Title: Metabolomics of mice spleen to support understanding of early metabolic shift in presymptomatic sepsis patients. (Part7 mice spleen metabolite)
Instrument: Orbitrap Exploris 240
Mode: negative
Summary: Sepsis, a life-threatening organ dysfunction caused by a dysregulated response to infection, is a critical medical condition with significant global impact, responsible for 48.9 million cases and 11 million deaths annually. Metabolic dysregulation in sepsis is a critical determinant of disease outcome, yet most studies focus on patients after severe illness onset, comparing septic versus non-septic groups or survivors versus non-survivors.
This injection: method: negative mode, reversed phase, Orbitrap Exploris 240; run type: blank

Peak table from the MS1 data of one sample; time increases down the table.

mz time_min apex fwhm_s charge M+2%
209.919 12.26 4.0e4 6 - -
114.949 12.26 3.5e4 7 - -
131.944 12.26 3.4e4 8 - -
225.905 12.26 3.2e4 14 - -
525.771 12.26 3.2e4 9 - -
251.915 12.26 3.1e4 9 - -
533.807 12.26 2.6e4 9 - -
641.777 12.27 3.7e4 7 - -
518.831 12.27 3.6e4 18 - -
544.818 12.27 3.4e4 21 - -
146.898 12.27 3.2e4 5 - -
582.881 12.28 3.6e4 21 - -
756.740 12.28 3.0e4 12 - -
520.910 12.28 2.9e4 5 - -
450.843 12.28 2.8e4 10 - -
728.811 12.28 2.7e4 11 - -
260.902 12.30 4.3e4 30 - -
320.833 12.30 3.5e4 15 - -
530.793 12.30 3.2e4 7 - -
306.908 12.30 2.6e4 6 - -
455.786 12.30 2.2e4 5 - -
619.767 12.31 5.4e4 13 - -
539.825 12.31 3.7e4 5 - -
189.940 12.31 3.4e4 12 - -
193.840 12.31 2.6e4 9 - -
488.809 12.31 2.5e4 6 - -
199.887 12.33 4.0e4 41 - -
289.895 12.33 3.8e4 12 - -
407.879 12.33 3.7e4 16 - -
204.897 12.33 2.5e4 5 - -
343.893 12.34 4.3e4 18 - -
667.704 12.34 3.6e4 28 - -
256.920 12.34 3.1e4 17 - -
321.872 12.34 2.8e4 15 - -
191.843 12.34 2.7e4 7 - -
89.941 12.35 3.3e4 4 - -
237.959 12.35 3.0e4 8 - -
657.718 12.35 2.7e4 3 - -
347.841 12.35 2.6e4 7 - -
606.789 12.35 2.6e4 8 - -
102.934 12.36 7.7e4 5 - -
594.838 12.36 4.6e4 22 - -
130.984 12.36 4.4e4 24 - -
155.897 12.36 3.6e4 38 - -
231.924 12.36 2.8e4 30 - -
494.815 12.36 2.5e4 5 - -
203.074 12.36 2.4e4 5 - -
306.859 12.36 2.3e4 4 - -
790.697 12.37 4.4e4 3 - -
489.826 12.37 4.0e4 25 - -
527.808 12.37 3.0e4 6 - -
325.907 12.38 3.9e4 5 - -
177.962 12.38 2.9e4 20 - -
211.911 12.38 2.8e4 12 - -
75.009 12.38 2.4e4 5 - -
202.929 12.39 3.0e4 14 - -
141.868 12.39 2.6e4 6 - -
258.890 12.39 2.6e4 5 - -
669.749 12.39 2.5e4 8 - -
193.997 12.40 3.4e4 7 - -
208.977 12.41 3.5e4 3 - -
337.876 12.41 3.1e4 6 - -
147.942 12.41 3.1e4 11 - -
553.876 12.41 2.4e4 5 - -
154.974 12.42 3.7e4 16 - -
426.829 12.42 3.2e4 14 - -
147.935 12.42 3.0e4 4 - -
330.899 12.42 2.7e4 4 - -
414.851 12.42 2.4e4 3 - -
200.859 12.45 9.6e4 3 - -
241.914 12.45 7.6e4 4 - -
83.931 12.45 7.6e4 9 - -
171.947 12.45 4.2e4 9 - -
561.865 12.45 4.0e4 5 - -
131.944 12.45 3.7e4 16 - -
538.801 12.45 3.4e4 11 - -
217.872 12.45 3.4e4 18 - -
173.876 12.45 3.3e4 36 - -
284.878 12.45 2.9e4 5 - -
418.846 12.45 2.9e4 11 - -
217.859 12.45 2.5e4 5 - -
517.780 12.46 4.0e4 38 - -
342.854 12.46 3.7e4 22 - -
778.712 12.46 3.4e4 8 - -
256.868 12.46 3.0e4 7 - -
321.889 12.46 3.0e4 5 - -
308.864 12.47 3.7e4 13 - -
790.696 12.47 3.6e4 10 - -
624.708 12.47 3.3e4 32 - -
276.896 12.47 3.3e4 12 - -
657.717 12.47 3.1e4 9 - -
342.825 12.47 2.8e4 6 - -
556.720 12.48 4.0e4 6 - -
541.824 12.48 3.8e4 9 - -
250.884 12.48 3.4e4 12 - -
314.848 12.48 3.4e4 3 - -
325.907 12.48 3.3e4 12 - -
328.891 12.48 3.1e4 9 - -
538.826 12.48 2.6e4 7 - -
384.874 12.49 3.8e4 12 - -
